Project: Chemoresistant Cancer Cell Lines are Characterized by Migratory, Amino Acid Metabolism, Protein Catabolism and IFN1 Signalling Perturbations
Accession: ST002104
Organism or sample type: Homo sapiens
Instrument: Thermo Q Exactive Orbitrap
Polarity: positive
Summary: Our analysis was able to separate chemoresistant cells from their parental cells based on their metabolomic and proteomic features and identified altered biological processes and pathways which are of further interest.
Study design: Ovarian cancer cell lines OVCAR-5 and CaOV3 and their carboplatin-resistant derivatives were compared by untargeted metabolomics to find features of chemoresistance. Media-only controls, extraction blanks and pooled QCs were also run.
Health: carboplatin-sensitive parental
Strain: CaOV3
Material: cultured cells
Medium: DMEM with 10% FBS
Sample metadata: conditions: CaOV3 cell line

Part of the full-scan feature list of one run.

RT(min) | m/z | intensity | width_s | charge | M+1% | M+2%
14.79 | 187.081 | 1.3e6 | 16 | - | - | -
14.81 | 184.137 | 6.1e6 | 4 | - | - | -
14.81 | 353.058 | 3.8e6 | 14 | - | - | -
14.81 | 116.071 | 9.9e5 | 21 | - | - | -
14.82 | 184.038 | 6.7e6 | 5 | - | - | -
14.82 | 185.070 | 6.5e6 | 15 | - | - | -
14.82 | 98.984 | 3.9e6 | 19 | - | - | -
14.82 | 266.011 | 3.7e6 | 18 | - | - | -
14.82 | 206.035 | 2.0e6 | 10 | - | - | -
14.82 | 443.140 | 1.9e6 | 16 | - | - | -
14.82 | 401.913 | 1.9e6 | 20 | - | - | -
14.82 | 240.852 | 1.6e6 | 52 | - | - | -
14.82 | 463.012 | 1.3e6 | 11 | - | - | -
14.82 | 667.825 | 1.0e6 | 11 | - | - | -
14.84 | 285.995 | 6.9e6 | 16 | - | - | -
14.84 | 381.927 | 2.8e6 | 15 | - | - | -
14.84 | 532.119 | 2.4e6 | 14 | - | - | -
14.84 | 573.035 | 2.2e6 | 11 | - | - | -
14.84 | 535.121 | 2.0e6 | 9 | - | - | -
14.84 | 282.844 | 1.5e6 | 34 | - | - | -
14.84 | 693.841 | 1.3e6 | 11 | - | - | -
14.84 | 92.059 | 1.0e6 | 25 | - | - | -
14.86 | 489.954 | 6.0e6 | 14 | - | - | -
14.86 | 228.037 | 4.6e6 | 18 | - | - | -
14.86 | 267.098 | 3.8e6 | 15 | - | - | -
14.86 | 612.058 | 2.9e6 | 15 | - | - | -
14.86 | 289.080 | 1.9e6 | 16 | - | - | -
14.86 | 609.863 | 1.9e6 | 14 | - | - | -
14.86 | 343.954 | 1.5e6 | 20 | - | - | -
14.86 | 354.051 | 1.5e6 | 15 | - | - | -
14.86 | 619.949 | 1.3e6 | 8 | - | - | -
14.86 | 504.033 | 1.2e6 | 6 | - | - | -
14.86 | 557.102 | 1.1e6 | 9 | - | - | -
14.87 | 184.042 | 6.5e6 | 12 | - | - | -
14.87 | 607.869 | 3.8e6 | 12 | - | - | -
14.87 | 179.048 | 2.9e6 | 13 | - | - | -
14.87 | 287.993 | 2.3e6 | 16 | - | - | -
14.87 | 337.197 | 9.9e5 | 5 | - | - | -
14.89 | 389.121 | 6.0e6 | 13 | - | - | -
14.89 | 513.140 | 4.4e6 | 10 | 1 | 21 | -
14.89 | 491.952 | 3.9e6 | 15 | - | - | -
14.89 | 547.913 | 3.3e6 | 17 | - | - | -
14.89 | 549.910 | 3.1e6 | 13 | - | - | -
14.89 | 379.930 | 2.9e6 | 20 | - | - | -
14.89 | 605.871 | 2.7e6 | 14 | - | - | -
14.89 | 665.826 | 1.5e6 | 10 | - | - | -
14.89 | 488.656 | 1.4e6 | 15 | - | - | -
14.90 | 491.157 | 5.2e6 | 10 | 1 | 21 | -
14.90 | 242.077 | 4.2e6 | 14 | - | - | -
14.90 | 86.096 | 3.9e6 | 13 | - | - | -
14.90 | 403.910 | 2.5e6 | 9 | - | - | -
14.90 | 670.015 | 1.7e6 | 15 | - | - | -
14.90 | 472.145 | 1.6e6 | 8 | - | - | -
14.90 | 323.969 | 1.6e6 | 17 | - | - | -
14.90 | 206.040 | 1.4e6 | 8 | - | - | -
14.90 | 614.054 | 1.2e6 | 8 | - | - | -
14.90 | 551.907 | 1.2e6 | 8 | - | - | -
14.92 | 208.060 | 2.9e6 | 23 | - | - | -
14.92 | 729.972 | 2.2e6 | 10 | - | - | -
14.92 | 233.059 | 2.0e6 | 13 | - | - | -
14.92 | 497.845 | 1.8e6 | 15 | - | - | -
14.92 | 224.969 | 1.5e6 | 15 | - | - | -
14.92 | 104.107 | 1.2e6 | 14 | - | - | -
14.92 | 727.972 | 1.1e6 | 7 | - | - | -
14.92 | 848.778 | 1.0e6 | 14 | - | - | -
14.93 | 554.798 | 3.3e6 | 21 | - | - | -
14.93 | 321.971 | 2.9e6 | 20 | - | - | -
14.93 | 194.103 | 2.7e6 | 20 | - | - | -
14.93 | 184.027 | 2.2e6 | 9 | - | - | -
14.93 | 518.869 | 1.7e6 | 24 | - | - | -
14.93 | 617.950 | 1.5e6 | 13 | - | - | -
14.93 | 190.119 | 1.4e6 | 7 | - | - | -
14.93 | 672.711 | 1.4e6 | 20 | - | - | -
14.93 | 354.772 | 1.2e6 | 14 | - | - | -
14.93 | 383.925 | 9.9e5 | 8 | - | - | -
14.95 | 732.864 | 2.6e6 | 17 | - | - | -
14.95 | 612.756 | 2.3e6 | 15 | - | - | -
14.95 | 777.485 | 1.5e6 | 16 | - | - | -
14.95 | 556.795 | 1.4e6 | 20 | - | - | -
14.95 | 342.949 | 1.2e6 | 10 | - | - | -
14.95 | 374.059 | 1.2e6 | 8 | - | - | -
14.95 | 794.817 | 1.2e6 | 11 | - | - | -
14.95 | 779.482 | 1.1e6 | 9 | - | - | -
14.96 | 198.098 | 5.7e6 | 20 | - | - | -
14.96 | 558.989 | 5.4e6 | 15 | - | - | -
14.96 | 434.887 | 4.7e6 | 18 | - | - | -
14.96 | 552.802 | 4.6e6 | 19 | - | - | -
14.96 | 184.142 | 4.3e6 | 14 | - | - | -
14.96 | 382.106 | 2.5e6 | 10 | - | - | -
14.96 | 782.440 | 1.6e6 | 16 | - | - | -
14.96 | 608.762 | 1.4e6 | 14 | - | - | -
14.96 | 614.753 | 1.4e6 | 22 | - | - | -
14.96 | 752.706 | 9.8e5 | 5 | - | - | -
14.98 | 238.855 | 4.5e6 | 39 | - | - | -
14.98 | 263.008 | 4.5e6 | 20 | - | - | -
14.98 | 670.716 | 2.3e6 | 18 | - | - | -
14.98 | 790.821 | 2.2e6 | 16 | - | - | -
14.98 | 351.213 | 2.1e6 | 15 | - | - | -
14.98 | 668.718 | 1.8e6 | 19 | - | - | -
14.98 | 546.889 | 1.4e6 | 21 | - | - | -
14.98 | 404.949 | 1.2e6 | 14 | - | - | -
14.99 | 492.846 | 6.9e6 | 21 | - | - | -
14.99 | 618.944 | 3.9e6 | 15 | - | - | -
14.99 | 610.759 | 2.4e6 | 17 | - | - | -
14.99 | 672.908 | 2.0e6 | 17 | - | - | -
14.99 | 734.861 | 1.8e6 | 22 | - | - | -
14.99 | 544.893 | 1.3e6 | 10 | - | - | -
14.99 | 620.941 | 1.2e6 | 9 | - | - | -
14.99 | 280.848 | 1.0e6 | 16 | - | - | -
15.01 | 556.992 | 6.0e6 | 13 | - | - | -
15.01 | 614.950 | 5.3e6 | 14 | - | - | -
15.01 | 674.904 | 4.0e6 | 14 | - | - | -
15.01 | 184.004 | 2.4e6 | 11 | - | - | -
15.01 | 676.902 | 2.3e6 | 17 | - | - | -
15.01 | 550.805 | 2.0e6 | 16 | - | - | -
15.01 | 503.029 | 1.3e6 | 15 | - | - | -
15.01 | 185.342 | 1.3e6 | 6 | - | - | -
15.01 | 736.857 | 1.1e6 | 5 | - | - | -
15.02 | 158.045 | 6.6e6 | 11 | - | - | -
15.02 | 380.922 | 6.5e6 | 19 | - | - | -
15.02 | 436.884 | 5.0e6 | 24 | - | - | -
15.02 | 322.964 | 3.4e6 | 19 | - | - | -
15.02 | 438.881 | 2.9e6 | 24 | - | - | -
15.02 | 498.837 | 2.5e6 | 16 | - | - | -
15.02 | 242.001 | 2.2e6 | 9 | - | - | -
15.02 | 560.986 | 2.2e6 | 14 | - | - | -
15.02 | 792.818 | 2.1e6 | 14 | - | - | -
15.02 | 730.868 | 1.2e6 | 11 | - | - | -
15.02 | 362.785 | 1.1e6 | 35 | - | - | -
15.02 | 480.023 | 1.1e6 | 8 | - | - | -
15.02 | 88.039 | 1.0e6 | 10 | - | - | -
15.02 | 123.055 | 9.3e5 | 14 | - | - | -
15.04 | 147.032 | 2.4e6 | 6 | - | - | -
15.04 | 299.960 | 2.0e6 | 11 | - | - | -
15.04 | 662.892 | 1.9e6 | 14 | - | - | -
15.04 | 542.088 | 1.8e6 | 8 | - | - | -
15.04 | 277.978 | 1.4e6 | 14 | - | - | -
15.04 | 182.819 | 1.1e6 | 6 | - | - | -
15.04 | 130.013 | 1.0e6 | 6 | - | - | -
15.05 | 470.144 | 6.0e6 | 15 | 1 | 22 | -
15.05 | 544.980 | 5.8e6 | 11 | - | - | -
15.05 | 147.096 | 5.0e6 | 7 | - | - | -
15.05 | 430.065 | 1.6e6 | 10 | - | - | -
15.05 | 388.070 | 1.2e6 | 7 | - | - | -
15.05 | 774.526 | 1.1e6 | 10 | - | - | -
15.05 | 170.055 | 1.0e6 | 14 | - | - | -
15.07 | 147.100 | 5.9e6 | 4 | - | - | -
15.07 | 546.977 | 5.2e6 | 11 | 1 | 21 | 30
15.07 | 352.125 | 4.4e6 | 12 | - | - | -
15.07 | 130.034 | 3.3e6 | 5 | - | - | -
15.07 | 130.069 | 2.4e6 | 5 | - | - | -
15.07 | 780.805 | 1.9e6 | 5 | - | - | -
15.07 | 514.108 | 1.7e6 | 14 | - | - | -
15.07 | 722.848 | 1.4e6 | 14 | - | - | -
15.07 | 520.107 | 1.1e6 | 11 | - | - | -
15.07 | 902.910 | 1.0e6 | 5 | - | - | -
15.07 | 838.763 | 1.0e6 | 8 | - | - | -
15.08 | 487.021 | 7.1e6 | 12 | 1 | 16 | 74
15.08 | 371.104 | 6.8e6 | 11 | 1 | 16 | -
15.08 | 604.936 | 5.3e6 | 13 | 1 | 20 | 54
15.08 | 431.060 | 4.6e6 | 11 | 1 | 27 | -
15.08 | 419.047 | 2.8e6 | 12 | - | - | -
15.08 | 720.852 | 1.5e6 | 13 | - | - | -
15.08 | 164.948 | 1.4e6 | 20 | - | - | -
15.08 | 536.090 | 1.2e6 | 5 | - | - | -
15.10 | 602.939 | 4.7e6 | 9 | - | - | -
15.10 | 368.910 | 3.9e6 | 14 | - | - | -
15.10 | 320.218 | 2.8e6 | 8 | - | - | -
15.10 | 598.747 | 2.2e6 | 17 | - | - | -
15.10 | 128.947 | 1.1e6 | 6 | - | - | -
15.11 | 475.009 | 6.3e6 | 11 | 1 | 21 | 78
15.11 | 592.923 | 4.0e6 | 10 | - | - | -
15.11 | 532.968 | 3.9e6 | 11 | - | - | -
15.11 | 594.920 | 2.1e6 | 11 | - | - | -
15.11 | 710.836 | 1.5e6 | 8 | - | - | -
15.11 | 708.838 | 1.5e6 | 7 | - | - | -
15.11 | 660.897 | 1.5e6 | 9 | - | - | -
15.11 | 544.784 | 1.3e6 | 14 | - | - | -
15.11 | 643.059 | 1.2e6 | 11 | - | - | -
15.11 | 258.663 | 1.1e6 | 6 | - | - | -
15.13 | 482.830 | 6.3e6 | 17 | - | - | -
15.13 | 534.965 | 5.0e6 | 9 | - | - | -
15.13 | 213.049 | 3.8e6 | 11 | - | - | -
15.13 | 527.143 | 3.4e6 | 7 | - | - | -
15.13 | 590.926 | 2.6e6 | 10 | - | - | -
15.13 | 505.161 | 2.0e6 | 8 | - | - | -
15.13 | 652.877 | 1.5e6 | 11 | - | - | -
15.13 | 664.890 | 1.4e6 | 13 | - | - | -
15.13 | 330.937 | 1.2e6 | 12 | - | - | -
15.13 | 154.087 | 1.2e6 | 8 | - | - | -
15.13 | 596.752 | 1.1e6 | 14 | - | - | -
15.13 | 660.699 | 1.0e6 | 12 | - | - | -
15.13 | 253.015 | 1.0e6 | 8 | - | - | -
15.14 | 171.077 | 6.9e6 | 14 | - | - | -
15.14 | 484.828 | 4.1e6 | 16 | - | - | -
15.14 | 480.834 | 4.0e6 | 16 | - | - | -
15.14 | 270.981 | 3.7e6 | 12 | - | - | -
15.14 | 315.127 | 2.3e6 | 11 | - | - | -
15.14 | 131.047 | 2.0e6 | 15 | - | - | -
15.14 | 538.793 | 2.0e6 | 14 | - | - | -
15.14 | 310.952 | 2.0e6 | 18 | - | - | -
15.14 | 536.962 | 1.7e6 | 8 | - | - | -
15.14 | 244.202 | 1.5e6 | 7 | - | - | -
15.14 | 602.742 | 1.5e6 | 12 | - | - | -
15.14 | 656.705 | 1.3e6 | 14 | - | - | -
15.14 | 766.796 | 1.3e6 | 7 | - | - | -
15.16 | 192.138 | 5.0e6 | 8 | - | - | -
15.16 | 398.325 | 4.5e6 | 9 | - | - | -
15.16 | 650.881 | 3.2e6 | 8 | - | - | -
15.16 | 542.786 | 2.9e6 | 14 | - | - | -
15.16 | 585.101 | 2.6e6 | 8 | - | - | -
15.16 | 185.070 | 1.7e6 | 6 | - | - | -
15.16 | 293.145 | 1.5e6 | 8 | - | - | -
15.16 | 648.884 | 1.4e6 | 11 | - | - | -
15.16 | 477.332 | 1.2e6 | 14 | - | - | -
15.16 | 701.016 | 1.2e6 | 6 | - | - | -
15.16 | 768.794 | 1.0e6 | 8 | - | - | -
15.17 | 422.875 | 5.0e6 | 16 | - | - | -
15.17 | 213.022 | 3.5e6 | 13 | - | - | -
15.17 | 550.109 | 2.8e6 | 8 | - | - | -
15.17 | 188.176 | 2.3e6 | 12 | - | - | -
15.17 | 328.939 | 2.0e6 | 12 | - | - | -
15.17 | 349.121 | 1.9e6 | 12 | - | - | -
15.17 | 658.702 | 1.6e6 | 17 | - | - | -
15.17 | 147.107 | 1.5e6 | 12 | - | - | -
15.17 | 569.943 | 1.4e6 | 13 | - | - | -
15.17 | 213.099 | 1.2e6 | 5 | - | - | -
15.17 | 85.048 | 1.1e6 | 12 | - | - | -
15.17 | 332.981 | 1.1e6 | 6 | - | - | -
15.17 | 220.191 | 1.1e6 | 14 | - | - | -
15.19 | 424.871 | 6.0e6 | 17 | - | - | -
15.19 | 555.933 | 2.6e6 | 9 | - | - | -
15.19 | 442.013 | 2.4e6 | 8 | - | - | -
15.19 | 528.127 | 1.8e6 | 7 | - | - | -
15.19 | 567.945 | 1.7e6 | 11 | - | - | -
15.19 | 666.025 | 1.7e6 | 5 | - | - | -
15.19 | 509.987 | 1.5e6 | 8 | - | - | -
15.19 | 188.909 | 1.3e6 | 11 | - | - | -
15.19 | 486.825 | 1.2e6 | 15 | - | - | -
15.19 | 617.886 | 1.0e6 | 6 | - | - | -
15.19 | 194.118 | 1.0e6 | 8 | - | - | -
15.19 | 184.141 | 9.3e5 | 5 | - | - | -
15.20 | 497.975 | 3.7e6 | 8 | - | - | -
15.20 | 540.790 | 3.3e6 | 15 | - | - | -
15.20 | 557.930 | 3.1e6 | 9 | - | - | -
15.20 | 426.869 | 2.7e6 | 16 | - | - | -
15.20 | 499.972 | 2.3e6 | 9 | - | - | -
15.20 | 600.745 | 2.0e6 | 17 | - | - | -
15.20 | 398.826 | 2.0e6 | 11 | - | - | -
15.20 | 615.887 | 2.0e6 | 7 | - | - | -
15.20 | 613.890 | 1.8e6 | 6 | - | - | -
15.20 | 608.066 | 1.7e6 | 5 | - | - | -
15.20 | 288.075 | 1.5e6 | 10 | - | - | -
15.20 | 452.028 | 1.5e6 | 10 | - | - | -
15.20 | 673.846 | 1.4e6 | 10 | - | - | -
15.20 | 130.091 | 1.2e6 | 8 | - | - | -
15.20 | 354.772 | 1.1e6 | 10 | - | - | -
15.20 | 307.961 | 1.1e6 | 11 | - | - | -
15.22 | 440.016 | 6.3e6 | 9 | - | - | -
15.22 | 147.125 | 3.0e6 | 8 | - | - | -
15.22 | 304.826 | 2.5e6 | 9 | - | - | -
15.22 | 372.087 | 2.3e6 | 8 | - | - | -
15.22 | 573.074 | 1.7e6 | 5 | - | - | -
15.22 | 551.092 | 1.1e6 | 6 | - | - | -
15.22 | 389.997 | 1.1e6 | 7 | - | - | -
15.22 | 675.842 | 1.1e6 | 5 | - | - | -
15.22 | 671.851 | 9.7e5 | 6 | - | - | -
15.22 | 360.788 | 9.6e5 | 8 | - | - | -
15.23 | 212.043 | 4.9e6 | 5 | - | - | -
15.23 | 147.054 | 4.3e6 | 8 | - | - | -
15.23 | 338.094 | 3.7e6 | 13 | - | - | -
15.23 | 332.038 | 3.4e6 | 7 | - | - | -
15.23 | 310.057 | 3.4e6 | 8 | - | - | -
15.23 | 170.043 | 3.2e6 | 8 | - | - | -
15.23 | 405.023 | 2.6e6 | 6 | - | - | -
15.23 | 234.025 | 2.0e6 | 8 | - | - | -
15.23 | 630.070 | 1.5e6 | 8 | - | - | -
15.23 | 227.114 | 1.4e6 | 7 | - | - | -
15.23 | 511.983 | 1.4e6 | 8 | - | - | -
15.23 | 548.611 | 1.3e6 | 10 | - | - | -
15.23 | 333.918 | 1.1e6 | 8 | - | - | -
15.23 | 110.027 | 1.1e6 | 8 | - | - | -
15.23 | 306.824 | 1.0e6 | 5 | - | - | -
15.23 | 87.044 | 1.0e6 | 11 | - | - | -
15.25 | 163.098 | 6.4e6 | 4 | - | - | -
15.25 | 251.980 | 5.0e6 | 7 | - | - | -
15.25 | 383.040 | 3.9e6 | 6 | - | - | -
15.25 | 294.816 | 2.7e6 | 6 | - | - | -
15.25 | 106.086 | 2.6e6 | 5 | - | - | -
15.25 | 302.829 | 2.6e6 | 11 | - | - | -
15.25 | 90.091 | 2.5e6 | 4 | - | - | -
15.25 | 462.982 | 2.4e6 | 7 | - | - | -
15.25 | 652.051 | 2.4e6 | 5 | - | - | -
15.25 | 311.957 | 1.8e6 | 5 | - | - | -
15.25 | 122.937 | 1.7e6 | 10 | - | - | -
15.25 | 102.128 | 1.6e6 | 5 | - | - | -
15.25 | 298.810 | 1.5e6 | 12 | - | - | -
15.25 | 486.658 | 1.3e6 | 11 | - | - | -
15.25 | 237.996 | 1.2e6 | 8 | - | - | -
15.25 | 522.937 | 1.2e6 | 9 | - | - | -
15.25 | 253.999 | 1.1e6 | 6 | - | - | -
15.25 | 420.743 | 9.9e5 | 8 | - | - | -
15.25 | 356.769 | 9.2e5 | 7 | - | - | -
15.26 | 331.920 | 6.9e6 | 9 | - | - | -
15.26 | 178.899 | 6.8e6 | 54 | - | - | -
15.26 | 389.879 | 6.7e6 | 9 | - | - | -
15.26 | 387.882 | 6.0e6 | 8 | - | - | -
15.26 | 430.697 | 5.9e6 | 32 | - | - | -
15.26 | 120.941 | 5.9e6 | 17 | - | - | -
15.26 | 236.858 | 5.1e6 | 53 | - | - | -
15.26 | 445.841 | 5.0e6 | 9 | - | - | -
15.26 | 180.896 | 4.2e6 | 55 | - | - | -
15.26 | 449.835 | 3.4e6 | 7 | - | - | -
15.26 | 563.755 | 3.3e6 | 8 | - | - | -
15.26 | 296.813 | 3.1e6 | 8 | - | - | -
15.26 | 507.794 | 3.1e6 | 6 | - | - | -
15.26 | 361.059 | 3.0e6 | 6 | - | - | -
15.26 | 488.656 | 2.8e6 | 8 | - | - | -
15.26 | 565.752 | 2.7e6 | 7 | - | - | -
15.26 | 391.876 | 2.4e6 | 7 | - | - | -
15.26 | 520.941 | 2.3e6 | 6 | - | - | -
15.26 | 319.273 | 2.0e6 | 4 | - | - | -
15.26 | 339.077 | 2.0e6 | 6 | - | - | -
15.26 | 561.758 | 1.6e6 | 8 | - | - | -
15.26 | 148.133 | 1.6e6 | 5 | - | - | -
15.26 | 623.709 | 1.6e6 | 8 | - | - | -
15.26 | 621.713 | 1.4e6 | 7 | - | - | -
15.26 | 782.440 | 1.4e6 | 10 | - | - | -
15.26 | 580.896 | 1.4e6 | 5 | - | - | -
15.26 | 509.791 | 1.3e6 | 6 | - | - | -
15.26 | 674.032 | 1.3e6 | 8 | - | - | -
15.26 | 550.608 | 1.2e6 | 5 | - | - | -
15.26 | 775.486 | 1.1e6 | 6 | - | - | -
15.26 | 567.749 | 1.1e6 | 8 | - | - | -
15.26 | 130.123 | 1.0e6 | 4 | - | - | -
15.26 | 398.762 | 1.0e6 | 4 | - | - | -
15.26 | 367.896 | 9.5e5 | 8 | - | - | -
15.28 | 374.735 | 7.1e6 | 32 | - | - | -
15.28 | 505.797 | 5.6e6 | 7 | - | - | -
15.28 | 105.104 | 5.1e6 | 4 | - | - | -
15.28 | 434.691 | 2.8e6 | 32 | - | - | -
15.28 | 503.799 | 2.6e6 | 8 | - | - | -
15.28 | 492.649 | 1.9e6 | 9 | - | - | -
15.28 | 228.022 | 1.4e6 | 10 | - | - | -
15.28 | 192.123 | 1.3e6 | 6 | - | - | -
15.28 | 777.484 | 1.3e6 | 5 | - | - | -
15.28 | 780.442 | 1.3e6 | 5 | - | - | -
15.28 | 784.437 | 9.6e5 | 14 | - | - | -
15.29 | 206.040 | 2.0e6 | 9 | - | - | -
15.29 | 681.668 | 1.0e6 | 6 | - | - | -
15.31 | 93.057 | 2.7e6 | 5 | - | - | -
15.32 | 94.065 | 3.7e6 | 6 | - | - | -
15.32 | 191.910 | 1.8e6 | 26 | - | - | -
15.32 | 133.076 | 1.6e6 | 5 | - | - | -
15.32 | 151.087 | 1.3e6 | 5 | - | - | -
15.32 | 119.060 | 1.1e6 | 6 | - | - | -
15.34 | 130.097 | 9.4e5 | 4 | - | - | -
15.37 | 191.029 | 2.8e6 | 39 | - | - | -
15.37 | 169.047 | 1.5e6 | 23 | - | - | -
15.38 | 751.747 | 2.5e6 | 25 | - | - | -
15.40 | 142.901 | 3.5e6 | 30 | - | - | -
15.40 | 761.658 | 2.2e6 | 24 | - | - | -
15.40 | 193.907 | 1.6e6 | 26 | - | - | -
15.40 | 758.625 | 1.6e6 | 23 | - | - | -
15.41 | 745.757 | 4.6e6 | 25 | - | - | -
15.41 | 750.712 | 4.3e6 | 25 | - | - | -
15.41 | 764.617 | 3.0e6 | 26 | - | - | -
15.41 | 248.988 | 1.5e6 | 34 | - | - | -
15.43 | 752.709 | 5.2e6 | 25 | - | - | -
15.43 | 432.694 | 5.1e6 | 33 | - | - | -
15.43 | 757.664 | 5.1e6 | 25 | - | - | -
15.43 | 370.741 | 4.1e6 | 30 | - | - | -
15.43 | 759.662 | 3.9e6 | 25 | - | - | -
15.43 | 760.623 | 3.2e6 | 25 | - | - | -
15.43 | 748.714 | 2.5e6 | 25 | - | - | -
15.43 | 135.003 | 2.3e6 | 42 | - | - | -
15.43 | 769.572 | 2.2e6 | 26 | - | - | -
15.43 | 753.669 | 2.1e6 | 25 | - | - | -
15.43 | 213.011 | 1.3e6 | 40 | - | - | -
15.43 | 758.699 | 1.1e6 | 24 | - | - | -
15.43 | 202.856 | 1.0e6 | 33 | - | - | -
15.43 | 436.688 | 1.0e6 | 28 | - | - | -
15.43 | 763.654 | 9.4e5 | 25 | - | - | -
15.44 | 747.754 | 5.6e6 | 25 | - | - | -
15.44 | 754.706 | 4.4e6 | 25 | - | - | -
15.44 | 755.668 | 4.0e6 | 25 | - | - | -
15.44 | 762.620 | 3.8e6 | 25 | - | - | -
15.44 | 318.773 | 3.4e6 | 31 | - | - | -
15.44 | 767.575 | 2.8e6 | 28 | - | - | -
15.44 | 756.703 | 2.5e6 | 24 | - | - | -
15.44 | 428.699 | 2.3e6 | 35 | - | - | -
15.44 | 260.815 | 2.2e6 | 30 | - | - | -
15.44 | 123.972 | 1.4e6 | 29 | - | - | -
15.44 | 763.580 | 1.4e6 | 25 | - | - | -
15.46 | 121.975 | 3.9e6 | 27 | - | - | -
15.46 | 179.933 | 2.1e6 | 26 | - | - | -
15.46 | 772.531 | 1.9e6 | 23 | - | - | -
15.46 | 181.930 | 1.5e6 | 25 | - | - | -
15.46 | 771.569 | 1.2e6 | 25 | - | - | -
15.47 | 178.009 | 3.1e6 | 9 | 1 | 6 | -
